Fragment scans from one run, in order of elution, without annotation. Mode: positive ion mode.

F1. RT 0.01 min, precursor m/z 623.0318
{101.990, 54}; {125.006, 54}; {125.990, 58}; {127.995, 53}; {206.969, 87}; {247.937, 69}; {269.950, 64}; {274.936, 53}; {288.930, 59}; {289.942, 122}; {329.951, 69}; {331.951, 151}; {351.959, 135}; {352.942, 121}; {353.962, 58}; {373.962, 53}; {393.974, 277}; {399.966, 69}; {413.980, 163}; {414.972, 55}; {415.972, 104}; {455.986, 233}; {457.980, 110}; {472.933, 68}; {475.994, 182}; {477.990, 390}; {478.970, 74}; {478.999, 82}; {540.005, 906}; {541.008, 163}; {542.008, 53}; {558.016, 343}; {559.018, 72}; {586.171, 52}; {602.366, 61}; {623.032, 1000}

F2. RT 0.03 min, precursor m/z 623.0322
{204.971, 45}; {219.755, 44}; {245.940, 51}; {247.938, 58}; {248.916, 70}; {266.931, 44}; {267.944, 68}; {290.010, 48}; {292.923, 47}; {296.997, 46}; {313.690, 44}; {331.955, 196}; {349.965, 56}; {351.963, 148}; {352.938, 61}; {353.958, 74}; {354.084, 52}; {373.965, 53}; {391.974, 48}; {393.971, 246}; {395.971, 79}; {413.974, 215}; {414.975, 47}; {415.972, 145}; {455.985, 231}; {457.980, 80}; {475.992, 170}; {476.991, 81}; {477.988, 446}; {478.083, 51}; {540.004, 1000}; {541.008, 107}; {558.014, 331}; {572.735, 45}; {602.018, 51}; {623.030, 775}

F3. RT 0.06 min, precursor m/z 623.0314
{86.091, 62}; {119.998, 54}; {125.993, 67}; {245.938, 63}; {247.932, 54}; {274.928, 88}; {287.947, 72}; {289.942, 84}; {290.929, 82}; {291.938, 73}; {292.937, 94}; {311.952, 63}; {329.956, 67}; {331.955, 102}; {333.955, 107}; {351.958, 113}; {373.965, 67}; {393.970, 182}; {395.972, 84}; {413.971, 226}; {414.979, 61}; {415.976, 118}; {416.970, 75}; {435.985, 57}; {455.987, 169}; {457.988, 189}; {475.991, 344}; {477.988, 420}; {478.985, 88}; {495.009, 64}; {495.990, 133}; {540.008, 892}; {541.012, 167}; {558.019, 363}; {559.017, 75}; {623.031, 1000}

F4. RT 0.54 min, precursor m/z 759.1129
{121.065, 580}; {122.066, 59}; {138.091, 265}; {188.062, 52}; {199.036, 71}; {519.359, 71}; {529.552, 76}; {540.010, 154}; {622.029, 1000}; {622.108, 68}; {623.032, 163}; {624.035, 95}

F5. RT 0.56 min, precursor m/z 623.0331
{109.995, 50}; {186.967, 77}; {190.065, 49}; {192.075, 46}; {246.942, 54}; {269.934, 76}; {289.945, 52}; {290.927, 71}; {291.941, 106}; {309.959, 83}; {329.960, 69}; {331.952, 84}; {332.937, 47}; {333.953, 158}; {349.968, 125}; {351.957, 124}; {354.939, 54}; {393.972, 156}; {395.965, 68}; {396.046, 48}; {414.961, 47}; {415.973, 91}; {455.991, 163}; {457.984, 91}; {475.994, 168}; {477.988, 222}; {478.987, 142}; {494.012, 60}; {538.024, 76}; {540.005, 1000}; {541.009, 121}; {542.012, 52}; {558.017, 254}; {559.015, 46}; {602.039, 51}; {623.031, 931}

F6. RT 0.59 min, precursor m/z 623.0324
{125.993, 133}; {148.064, 55}; {168.979, 52}; {247.927, 77}; {274.937, 57}; {285.945, 81}; {288.991, 80}; {290.929, 62}; {291.939, 66}; {331.956, 127}; {351.960, 54}; {352.941, 57}; {353.953, 95}; {393.969, 173}; {395.967, 58}; {396.949, 70}; {411.970, 85}; {413.974, 92}; {415.972, 136}; {416.972, 64}; {433.971, 67}; {455.987, 93}; {456.998, 61}; {457.988, 139}; {475.997, 311}; {477.991, 409}; {478.980, 73}; {498.002, 63}; {520.003, 64}; {540.006, 1000}; {541.005, 124}; {542.029, 54}; {558.015, 346}; {558.099, 56}; {587.019, 54}; {623.031, 837}

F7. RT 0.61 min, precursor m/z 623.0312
{123.000, 57}; {167.999, 59}; {186.959, 56}; {245.937, 60}; {270.976, 68}; {289.943, 159}; {289.999, 57}; {290.928, 68}; {291.935, 100}; {292.921, 72}; {309.954, 55}; {329.949, 79}; {331.951, 96}; {349.966, 71}; {351.965, 90}; {352.949, 93}; {373.966, 73}; {391.986, 97}; {393.971, 200}; {395.974, 58}; {411.980, 80}; {413.978, 120}; {414.016, 93}; {415.971, 322}; {416.970, 56}; {428.003, 60}; {455.984, 209}; {457.986, 71}; {475.994, 299}; {477.990, 532}; {478.984, 60}; {540.006, 1000}; {541.008, 233}; {558.014, 360}; {559.020, 68}; {623.031, 805}

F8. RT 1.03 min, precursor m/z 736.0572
{115.042, 130}; {164.926, 110}; {200.041, 85}; {244.101, 115}; {249.064, 132}; {284.880, 95}; {327.071, 92}; {356.753, 85}; {381.051, 80}; {402.944, 170}; {421.178, 72}; {459.077, 132}; {469.120, 140}; {479.915, 102}; {490.031, 157}; {505.737, 132}; {511.948, 72}; {513.933, 125}; {516.957, 67}; {524.095, 120}; {534.890, 177}; {548.264, 157}; {560.061, 80}; {580.070, 87}; {589.705, 145}; {604.046, 80}; {622.035, 100}; {623.051, 107}; {629.763, 130}; {630.681, 72}; {644.009, 1000}; {644.083, 100}; {645.020, 292}; {648.376, 67}; {662.099, 87}; {697.364, 67}

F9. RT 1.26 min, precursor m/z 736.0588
{115.033, 116}; {136.057, 160}; {227.034, 128}; {296.001, 114}; {302.131, 94}; {316.969, 107}; {345.774, 116}; {362.956, 128}; {397.151, 160}; {418.140, 126}; {423.020, 103}; {464.062, 135}; {466.742, 103}; {478.014, 103}; {488.941, 91}; {504.018, 66}; {510.752, 98}; {530.234, 96}; {535.907, 84}; {546.014, 82}; {551.836, 68}; {552.920, 87}; {559.826, 82}; {573.459, 91}; {603.016, 75}; {603.177, 98}; {622.050, 68}; {623.017, 82}; {627.082, 100}; {642.191, 71}; {642.831, 71}; {644.012, 1000}; {645.019, 151}; {645.085, 119}; {646.023, 258}; {689.993, 68}

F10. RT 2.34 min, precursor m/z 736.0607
{115.037, 158}; {138.910, 83}; {227.082, 102}; {228.033, 81}; {249.063, 74}; {349.198, 111}; {364.932, 76}; {376.367, 87}; {387.352, 68}; {398.813, 68}; {434.989, 79}; {464.914, 53}; {482.815, 64}; {484.092, 66}; {514.889, 77}; {551.247, 130}; {568.983, 126}; {589.787, 83}; {593.864, 85}; {606.981, 85}; {609.737, 60}; {643.819, 96}; {644.009, 1000}; {644.505, 53}; {645.007, 168}; {646.012, 117}; {646.080, 64}; {646.181, 47}; {652.854, 68}; {654.897, 51}; {733.330, 87}

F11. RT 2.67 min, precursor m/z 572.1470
{81.034, 269}; {84.081, 157}; {112.053, 199}; {120.963, 111}; {130.104, 103}; {135.025, 118}; {136.061, 358}; {138.051, 201}; {143.079, 124}; {147.072, 129}; {152.057, 1000}; {153.059, 170}; {179.082, 116}; {192.072, 142}; {195.110, 153}; {197.098, 98}; {216.083, 129}; {225.082, 129}; {225.115, 127}; {231.108, 96}; {238.116, 114}; {253.182, 105}; {273.169, 129}; {274.136, 133}; {284.159, 124}; {325.158, 116}; {355.140, 127}; {358.219, 109}; {374.856, 100}; {408.191, 100}; {412.044, 111}; {491.216, 116}; {498.241, 111}; {542.308, 111}; {553.265, 168}; {555.268, 107}

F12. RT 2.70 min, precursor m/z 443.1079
{87.060, 65}; {102.088, 68}; {110.034, 71}; {112.049, 128}; {112.089, 80}; {126.068, 72}; {134.059, 70}; {136.063, 470}; {137.066, 70}; {141.095, 83}; {142.050, 76}; {150.057, 76}; {151.006, 70}; {152.056, 1000}; {153.059, 65}; {155.080, 97}; {169.062, 83}; {186.084, 66}; {202.127, 77}; {215.147, 105}; {216.087, 171}; {218.096, 64}; {231.111, 69}; {232.080, 66}; {233.091, 79}; {246.018, 75}; {252.118, 77}; {279.132, 85}; {284.075, 72}; {294.120, 81}; {314.078, 65}; {359.137, 73}; {360.695, 72}; {376.139, 80}; {411.254, 64}; {412.109, 70}

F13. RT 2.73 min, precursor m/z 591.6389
{51.014, 127}; {52.083, 103}; {54.031, 96}; {81.034, 177}; {112.054, 263}; {113.051, 81}; {135.163, 126}; {136.063, 1000}; {143.081, 110}; {152.058, 604}; {156.075, 133}; {158.045, 88}; {161.060, 189}; {168.063, 98}; {188.102, 107}; {192.079, 83}; {216.088, 644}; {217.087, 127}; {224.108, 95}; {232.083, 269}; {246.100, 83}; {305.064, 184}; {332.073, 176}; {361.182, 98}; {394.035, 91}; {401.183, 91}; {401.672, 98}; {405.054, 112}; {413.264, 84}; {435.258, 91}; {438.208, 120}; {454.044, 81}; {482.016, 84}; {510.240, 83}; {523.045, 96}; {575.221, 83}

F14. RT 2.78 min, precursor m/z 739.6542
{91.997, 100}; {112.049, 404}; {115.032, 86}; {116.077, 133}; {126.066, 216}; {134.036, 84}; {136.060, 1000}; {152.054, 304}; {161.056, 86}; {192.077, 112}; {193.080, 92}; {216.086, 165}; {218.088, 100}; {232.087, 355}; {277.050, 86}; {305.057, 106}; {327.036, 84}; {332.077, 186}; {403.028, 100}; {408.180, 102}; {414.205, 88}; {425.022, 100}; {492.066, 112}; {510.079, 108}; {511.256, 96}; {585.326, 94}; {594.286, 100}; {618.827, 96}; {622.023, 96}; {636.118, 118}; {644.003, 218}; {657.398, 102}; {659.127, 112}; {692.157, 129}; {716.087, 88}; {737.387, 96}

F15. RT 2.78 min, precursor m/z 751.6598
{112.051, 249}; {136.062, 1000}; {152.058, 652}; {153.055, 118}; {174.061, 142}; {189.089, 140}; {190.026, 152}; {216.090, 171}; {225.083, 140}; {232.752, 168}; {254.084, 156}; {324.077, 121}; {335.232, 121}; {367.024, 128}; {381.964, 156}; {398.087, 114}; {404.054, 123}; {416.759, 182}; {425.072, 118}; {492.075, 123}; {492.129, 114}; {510.151, 135}; {527.766, 135}; {564.082, 123}; {564.115, 118}; {567.093, 116}; {597.036, 123}; {622.048, 118}; {634.071, 140}; {640.127, 249}; {647.117, 126}; {652.111, 118}; {714.116, 142}; {716.141, 130}; {724.983, 145}; {729.116, 123}

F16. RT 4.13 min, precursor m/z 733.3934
{109.100, 146}; {110.072, 146}; {116.040, 169}; {122.072, 132}; {203.140, 138}; {213.116, 177}; {214.122, 196}; {228.128, 169}; {232.067, 148}; {240.136, 161}; {245.127, 138}; {264.125, 180}; {308.201, 156}; {316.162, 156}; {318.181, 135}; {326.884, 138}; {337.153, 180}; {353.135, 193}; {353.905, 143}; {357.188, 146}; {362.827, 140}; {416.211, 177}; {446.212, 146}; {458.256, 201}; {462.790, 146}; {500.231, 146}; {559.092, 169}; {583.038, 164}; {601.296, 246}; {614.117, 153}; {617.294, 143}; {644.014, 1000}; {644.702, 151}; {645.017, 148}; {646.393, 185}; {720.974, 159}

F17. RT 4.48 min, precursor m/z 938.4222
{119.052, 135}; {120.081, 307}; {124.999, 121}; {136.077, 354}; {136.101, 119}; {159.091, 188}; {223.106, 1000}; {224.109, 237}; {225.112, 130}; {243.155, 130}; {294.069, 116}; {311.135, 116}; {312.128, 133}; {314.084, 133}; {379.199, 135}; {386.167, 328}; {397.222, 146}; {415.186, 258}; {494.243, 119}; {510.195, 112}; {516.202, 133}; {536.809, 167}; {625.345, 109}; {644.000, 112}; {679.065, 151}; {695.151, 126}; {724.623, 121}; {755.369, 119}; {801.908, 128}; {804.426, 133}; {804.810, 116}; {826.868, 153}; {827.366, 156}; {828.017, 114}; {862.565, 130}; {877.970, 165}

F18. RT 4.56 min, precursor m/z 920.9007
{115.036, 500}; {143.118, 548}; {165.043, 433}; {165.069, 414}; {169.139, 654}; {204.087, 625}; {208.071, 500}; {217.011, 404}; {234.115, 510}; {239.080, 500}; {260.165, 404}; {274.089, 414}; {297.165, 442}; {329.145, 1000}; {336.200, 548}; {374.217, 404}; {394.200, 461}; {396.782, 577}; {399.181, 567}; {412.092, 404}; {431.219, 481}; {490.039, 404}; {606.588, 596}; {643.031, 471}; {644.003, 433}; {678.754, 433}; {697.232, 404}; {699.255, 558}; {727.633, 654}; {734.675, 500}; {794.965, 433}; {810.345, 442}; {816.161, 567}; {840.418, 414}; {891.931, 558}; {918.341, 423}

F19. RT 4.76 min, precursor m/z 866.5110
{200.137, 122}; {227.106, 131}; {247.048, 129}; {249.830, 103}; {342.171, 103}; {342.212, 135}; {344.186, 90}; {393.215, 137}; {430.398, 99}; {463.209, 96}; {473.275, 1000}; {474.276, 248}; {475.284, 214}; {494.892, 86}; {508.324, 105}; {508.956, 92}; {516.798, 96}; {535.343, 133}; {572.349, 184}; {574.406, 126}; {588.102, 90}; {600.221, 129}; {644.008, 88}; {649.277, 118}; {672.397, 88}; {694.055, 83}; {720.626, 96}; {723.462, 92}; {725.988, 96}; {737.685, 96}; {738.878, 86}; {739.484, 137}; {742.487, 101}; {764.405, 156}; {835.056, 83}; {844.775, 103}

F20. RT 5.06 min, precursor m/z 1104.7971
{204.085, 109}; {280.125, 81}; {353.950, 60}; {369.071, 84}; {376.216, 62}; {435.270, 61}; {466.042, 74}; {467.206, 94}; {481.000, 77}; {482.934, 177}; {488.567, 64}; {502.962, 86}; {524.970, 60}; {530.907, 67}; {538.921, 106}; {540.916, 81}; {541.913, 106}; {542.907, 164}; {543.944, 99}; {545.907, 84}; {546.901, 67}; {560.895, 276}; {561.898, 249}; {562.732, 60}; {562.896, 1000}; {563.899, 314}; {563.972, 71}; {564.890, 538}; {565.898, 256}; {583.897, 97}; {584.873, 92}; {602.932, 80}; {603.940, 68}; {696.966, 81}; {899.566, 76}; {917.716, 92}

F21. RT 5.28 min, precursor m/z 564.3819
{98.981, 400}; {112.087, 239}; {129.104, 284}; {131.004, 471}; {155.006, 445}; {163.904, 361}; {169.131, 303}; {219.187, 381}; {231.150, 374}; {238.141, 258}; {247.002, 232}; {255.166, 323}; {265.095, 361}; {281.128, 271}; {284.820, 387}; {297.090, 271}; {304.891, 335}; {342.275, 361}; {351.214, 303}; {372.808, 265}; {375.030, 335}; {399.822, 232}; {403.036, 361}; {405.166, 355}; {406.167, 290}; {407.161, 277}; {421.896, 290}; {433.001, 226}; {438.116, 413}; {447.305, 271}; {451.165, 426}; {452.179, 245}; {456.993, 284}; {467.159, 393}; {484.184, 297}; {564.384, 1000}

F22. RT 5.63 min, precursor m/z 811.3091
{106.131, 55}; {123.122, 88}; {129.099, 70}; {151.006, 61}; {184.071, 50}; {192.980, 72}; {261.164, 54}; {312.174, 66}; {327.172, 84}; {355.212, 67}; {374.195, 59}; {409.159, 148}; {410.168, 64}; {424.987, 81}; {425.137, 1000}; {425.210, 57}; {426.139, 443}; {427.142, 229}; {427.184, 50}; {457.316, 53}; {467.141, 55}; {476.264, 54}; {518.178, 53}; {524.924, 64}; {553.443, 66}; {625.192, 54}; {637.053, 61}; {642.941, 67}; {646.803, 50}; {654.886, 86}; {658.407, 55}; {683.185, 62}; {701.071, 58}; {705.003, 52}; {712.974, 54}; {746.398, 66}

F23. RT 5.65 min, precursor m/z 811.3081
{129.099, 81}; {151.006, 111}; {166.982, 75}; {184.072, 81}; {215.144, 93}; {285.054, 91}; {292.122, 117}; {294.942, 85}; {308.780, 73}; {370.023, 111}; {387.194, 75}; {403.295, 105}; {417.977, 87}; {423.238, 130}; {425.138, 1000}; {425.251, 117}; {426.142, 138}; {427.129, 126}; {428.169, 113}; {428.273, 93}; {468.896, 97}; {474.794, 125}; {477.019, 97}; {511.957, 115}; {529.159, 81}; {543.022, 95}; {547.018, 105}; {551.490, 79}; {564.733, 75}; {580.909, 101}; {610.154, 83}; {644.013, 125}; {710.015, 91}; {719.053, 81}; {722.164, 97}; {742.130, 75}

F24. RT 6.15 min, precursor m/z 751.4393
{116.077, 37}; {118.871, 36}; {120.090, 41}; {165.092, 43}; {184.068, 92}; {216.119, 36}; {244.095, 39}; {245.778, 55}; {259.970, 47}; {268.269, 49}; {275.127, 56}; {292.037, 57}; {293.697, 37}; {314.201, 41}; {335.216, 39}; {337.233, 50}; {338.234, 64}; {381.187, 58}; {396.961, 46}; {399.249, 41}; {415.206, 42}; {436.466, 40}; {437.194, 1000}; {437.284, 102}; {438.062, 43}; {438.196, 479}; {439.201, 40}; {462.252, 37}; {475.137, 43}; {483.715, 41}; {510.739, 51}; {559.304, 46}; {613.034, 36}; {624.010, 38}; {705.235, 45}; {721.347, 39}

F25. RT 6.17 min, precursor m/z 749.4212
{117.872, 36}; {119.088, 57}; {207.833, 51}; {254.227, 40}; {291.212, 40}; {305.196, 51}; {312.079, 43}; {320.294, 42}; {320.814, 60}; {335.214, 42}; {335.734, 43}; {336.985, 41}; {337.235, 126}; {338.240, 38}; {357.192, 36}; {371.209, 40}; {377.165, 46}; {380.896, 36}; {381.020, 36}; {394.924, 40}; {415.202, 91}; {433.998, 48}; {437.193, 1000}; {437.262, 43}; {438.197, 257}; {439.195, 64}; {453.164, 40}; {456.254, 36}; {471.132, 36}; {476.185, 71}; {493.161, 36}; {499.138, 44}; {559.078, 45}; {620.974, 45}; {642.246, 36}; {686.467, 38}

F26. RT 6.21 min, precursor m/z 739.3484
{119.088, 59}; {156.035, 68}; {164.008, 67}; {169.015, 53}; {184.077, 52}; {194.081, 70}; {231.138, 55}; {232.142, 51}; {318.872, 53}; {324.137, 130}; {338.245, 59}; {349.135, 62}; {428.450, 60}; {433.009, 60}; {436.167, 58}; {436.864, 68}; {436.989, 71}; {437.190, 1000}; {438.195, 223}; {438.230, 93}; {439.019, 54}; {439.194, 79}; {439.298, 64}; {450.278, 51}; {471.158, 51}; {471.189, 52}; {567.225, 53}; {597.483, 55}; {599.496, 52}; {605.018, 69}; {629.010, 74}; {644.009, 71}; {650.113, 55}; {677.032, 71}; {709.078, 59}; {737.499, 291}

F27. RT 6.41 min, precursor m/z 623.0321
{104.125, 74}; {125.991, 93}; {176.960, 62}; {215.876, 69}; {231.180, 61}; {245.939, 76}; {272.109, 63}; {287.951, 69}; {289.944, 69}; {290.007, 78}; {290.931, 114}; {291.969, 65}; {292.925, 72}; {316.934, 71}; {331.954, 101}; {333.939, 116}; {351.968, 76}; {371.966, 81}; {395.972, 64}; {413.977, 131}; {415.975, 97}; {428.438, 66}; {455.984, 118}; {457.979, 82}; {459.099, 65}; {475.995, 234}; {477.991, 270}; {539.470, 62}; {540.007, 769}; {541.007, 157}; {558.016, 291}; {559.019, 83}; {567.414, 62}; {587.168, 62}; {603.025, 63}; {623.033, 1000}

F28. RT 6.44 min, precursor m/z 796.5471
{115.038, 128}; {123.119, 141}; {149.007, 130}; {151.007, 163}; {155.085, 155}; {184.081, 158}; {229.864, 114}; {233.182, 128}; {251.127, 120}; {265.169, 106}; {284.183, 130}; {288.853, 111}; {292.234, 223}; {312.055, 114}; {389.142, 141}; {445.289, 139}; {447.288, 101}; {460.267, 125}; {469.167, 152}; {480.242, 130}; {586.836, 193}; {611.338, 122}; {613.281, 106}; {617.507, 95}; {637.971, 147}; {664.342, 190}; {672.998, 130}; {673.205, 120}; {703.188, 98}; {712.910, 136}; {721.914, 144}; {753.023, 106}; {759.364, 87}; {793.468, 111}; {794.489, 139}; {796.546, 1000}

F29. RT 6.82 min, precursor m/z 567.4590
{85.102, 42}; {109.100, 44}; {129.104, 64}; {146.013, 55}; {151.008, 51}; {153.912, 42}; {157.975, 41}; {173.039, 39}; {181.958, 51}; {185.077, 46}; {195.140, 46}; {226.283, 38}; {227.142, 44}; {233.158, 46}; {253.100, 55}; {254.157, 56}; {263.198, 42}; {264.257, 43}; {269.215, 55}; {291.190, 53}; {293.207, 111}; {294.816, 43}; {295.092, 46}; {295.224, 1000}; {296.229, 282}; {299.160, 42}; {299.194, 43}; {313.216, 40}; {316.350, 46}; {317.206, 38}; {337.248, 40}; {414.198, 41}; {473.085, 45}; {521.260, 41}; {549.419, 48}; {565.314, 54}

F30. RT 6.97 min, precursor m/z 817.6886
{119.981, 62}; {133.089, 111}; {163.896, 127}; {184.074, 1000}; {185.074, 149}; {186.079, 120}; {196.088, 76}; {254.823, 74}; {279.221, 64}; {371.179, 67}; {399.273, 73}; {414.919, 62}; {416.264, 80}; {431.253, 71}; {443.216, 94}; {460.340, 71}; {489.231, 78}; {547.000, 96}; {600.047, 89}; {601.513, 100}; {609.820, 65}; {630.922, 76}; {633.582, 82}; {647.506, 85}; {674.614, 69}; {703.009, 85}; {722.993, 65}; {744.060, 78}; {756.540, 67}; {758.559, 83}; {760.016, 67}; {778.496, 82}; {779.960, 91}; {790.484, 85}; {801.684, 67}; {814.625, 69}

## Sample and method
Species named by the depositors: Homo sapiens
Acquired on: maXis
Preparation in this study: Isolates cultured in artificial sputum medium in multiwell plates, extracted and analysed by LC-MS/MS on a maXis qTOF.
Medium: artificial sputum medium
Material: culture
Title: CF Strains ASM Media
MassIVE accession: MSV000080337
